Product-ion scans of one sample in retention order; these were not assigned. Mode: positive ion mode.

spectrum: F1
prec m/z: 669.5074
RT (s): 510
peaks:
128.1358:195
167.8839:199
211.0996:206
266.0041:249
305.8669:203
347.2187:199
361.2370:238
385.2346:217
415.2149:316
417.2253:999
478.8393:195
531.4193:284
541.4939:203
598.3345:199
604.3879:238
631.9784:227
649.0986:430
649.4369:213
652.4073:220
653.4247:476
653.6733:195
653.9320:206
654.1659:348
662.0731:231
666.4609:434
666.5255:384
666.7858:220
667.0947:370
667.1571:224
667.4411:999
667.5048:512
667.5869:242

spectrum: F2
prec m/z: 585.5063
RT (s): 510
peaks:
95.0455:242
121.1017:252
145.1012:335
151.0939:216
155.0673:247
159.1124:242
163.1104:268
203.8729:232
226.9489:263
229.1882:263
241.0763:283
281.1857:288
284.9059:252
294.3408:268
301.1382:798
302.1433:355
303.1407:355
303.1645:422
304.1652:237
307.1934:268
317.1716:268
318.1752:237
329.1970:242
333.1959:268
378.2978:221
397.1066:221
398.3474:247
415.1390:227
429.3381:232
467.3515:221
479.3935:294
519.3877:232
523.2880:221
580.8604:232
582.4181:227
583.4510:999

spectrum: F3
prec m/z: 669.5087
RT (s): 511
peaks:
158.9630:445
226.9511:608
261.1487:259
265.9607:313
343.2309:254
359.2328:259
361.2575:313
389.2339:277
401.2271:409
410.2512:254
411.2830:254
417.2234:863
511.3794:291
525.8525:286
603.7219:263
617.4163:291
629.4368:254
643.4433:295
648.7569:659
649.1012:259
650.1416:277
650.4232:277
652.4041:295
665.4757:277
666.4305:381
666.4949:431
666.6404:300
666.7647:454
667.0956:381
667.4515:999
667.9622:340

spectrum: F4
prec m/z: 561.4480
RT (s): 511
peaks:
130.0746:749
151.0695:541
167.0785:860
198.0100:624
221.1320:513
235.1329:610
249.1164:583
251.2534:513
266.0399:583
267.0204:569
267.0951:513
275.1201:638
276.1225:527
277.1490:999
279.1571:555
303.2123:693
306.1732:736
319.1723:527
320.1536:777
388.3622:638
393.9390:736
438.2845:638
439.1342:569
443.6505:583
447.3062:693
451.0867:583
457.3362:596
467.3217:624
479.8714:527
501.3604:596
506.8029:610
515.0419:583
559.2352:624
559.3871:999
559.4255:902
559.4554:902

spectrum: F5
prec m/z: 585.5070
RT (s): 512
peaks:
139.1498:149
161.1406:188
228.1238:197
242.9388:143
243.9441:128
254.1046:188
255.2345:137
270.8096:128
299.1608:140
301.1832:164
302.1779:128
303.1570:325
317.1779:264
322.7169:128
327.1815:222
329.2084:419
331.1919:134
333.2097:228
362.9095:128
374.7866:131
397.3549:191
401.2587:128
411.3651:999
412.3691:158
413.3888:140
460.2982:185
514.4599:155
519.3755:234
530.0287:143
572.8798:134
582.4481:313
583.4501:890
583.8787:173
583.9872:167

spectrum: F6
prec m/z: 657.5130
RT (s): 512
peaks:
50.0803:23
115.1094:23
123.9146:24
153.0927:24
167.0066:24
167.1248:23
179.0797:25
259.9867:26
268.1589:23
317.1711:57
331.1882:27
349.1620:26
353.4221:23
357.2286:28
359.2177:23
360.2587:23
369.2505:27
373.1890:34
374.2055:23
375.2162:27
375.2432:36
377.2334:34
388.2721:33
399.2162:41
401.1772:23
401.2285:999
402.2328:260
403.2353:39
503.3693:31
590.4741:23
627.3630:23
654.4448:48
654.4895:30
654.9485:57
655.4669:50
655.6828:31

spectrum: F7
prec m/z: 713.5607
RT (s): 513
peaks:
131.0903:386
155.8683:371
191.8301:431
220.0216:386
259.1697:378
328.0833:424
345.1678:386
349.1545:431
361.2328:999
371.2148:393
375.0060:439
377.2209:409
385.2061:401
385.2646:378
389.2091:424
401.2372:651
407.3362:378
429.2863:719
430.2720:454
433.2128:500
461.2758:530
480.4073:416
485.2576:401
647.4648:393
669.4776:719
673.4608:469
698.6959:477
700.1807:378
710.5422:424
711.4528:431
711.5326:484
711.9808:515

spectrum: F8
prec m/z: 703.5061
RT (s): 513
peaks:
158.9655:116
226.9542:409
261.1021:93
262.1523:93
265.9696:117
362.9333:107
365.1325:125
417.2276:349
418.2288:98
430.9157:111
445.2570:107
449.2797:140
491.8506:96
545.4246:152
611.4617:108
668.4555:113
668.9653:98
669.3335:108
669.4638:998
669.9644:915
670.4684:573
670.9653:152
686.5009:101
690.1800:152
690.6297:99
695.5666:93
699.4786:161
700.4863:162
700.5226:111
700.9357:161
700.9967:113
701.1946:235
701.4967:999
701.6212:114
701.9805:176
703.5074:862

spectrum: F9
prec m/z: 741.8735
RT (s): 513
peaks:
226.9503:606
265.9600:751
293.2094:448
411.3659:475
430.9014:578
487.3006:441
669.9938:455
674.4778:413
675.2321:427
675.5078:413
678.3257:399
683.4991:427
690.1908:758
691.1890:448
708.2158:427
712.4877:399
721.4490:496
722.2451:392
722.9690:489
723.9819:399
725.7144:406
728.8066:606
730.0365:406
732.2034:392
737.5445:399
737.7887:386
738.1511:434
738.4898:524
739.4751:413
739.5255:999

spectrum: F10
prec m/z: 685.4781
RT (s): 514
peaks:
129.0740:125
138.1008:118
209.0822:243
275.0998:140
283.1867:118
283.2637:111
323.1492:122
345.1996:151
401.2261:999
402.2407:336
403.2084:182
403.2438:218
403.2821:127
429.2647:387
447.3313:113
543.3094:113
583.4164:116
590.3694:138
614.4677:113
627.3777:111
647.3835:113
651.5189:125
652.1281:113
653.4186:111
654.4458:189
655.4161:131
682.4477:113
682.5344:134
683.4871:320
683.9738:111

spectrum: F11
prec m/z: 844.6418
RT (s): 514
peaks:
226.9511:883
265.9626:450
266.9650:352
320.1926:491
362.2959:358
499.3630:369
563.3574:398
563.4329:369
564.3726:341
586.3333:335
664.4137:346
734.8422:329
785.5486:410
809.8815:341
813.5364:323
818.8489:335
818.9842:369
819.2688:358
819.5252:520
819.8705:335
822.5506:398
834.0139:341
837.5265:323
840.5381:439
841.5662:999
841.8870:387
842.5729:768
842.5854:393
842.8762:364

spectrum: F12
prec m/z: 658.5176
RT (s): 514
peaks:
117.0914:110
155.1020:66
173.1535:258
176.1406:66
185.1327:152
226.9495:102
237.1619:94
243.1761:71
296.2203:68
317.1728:130
333.1851:102
400.9837:66
401.2281:999
402.2340:243
423.0980:71
427.3041:69
429.2806:75
444.3082:74
457.3220:74
503.3436:66
529.3282:68
529.5341:72
555.3996:69
571.4478:79
622.5114:68
631.3888:80
634.4206:178
638.4219:79
642.9133:70
647.5253:69
654.4371:91
654.9401:247
655.4559:350
655.9362:151
656.4806:260
656.5325:76

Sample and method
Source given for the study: LapTop
Instrument: maXis
Study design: 47 runs from 96-well plate positions, measured on a maXis instrument.
Dataset: LapTop v2
MassIVE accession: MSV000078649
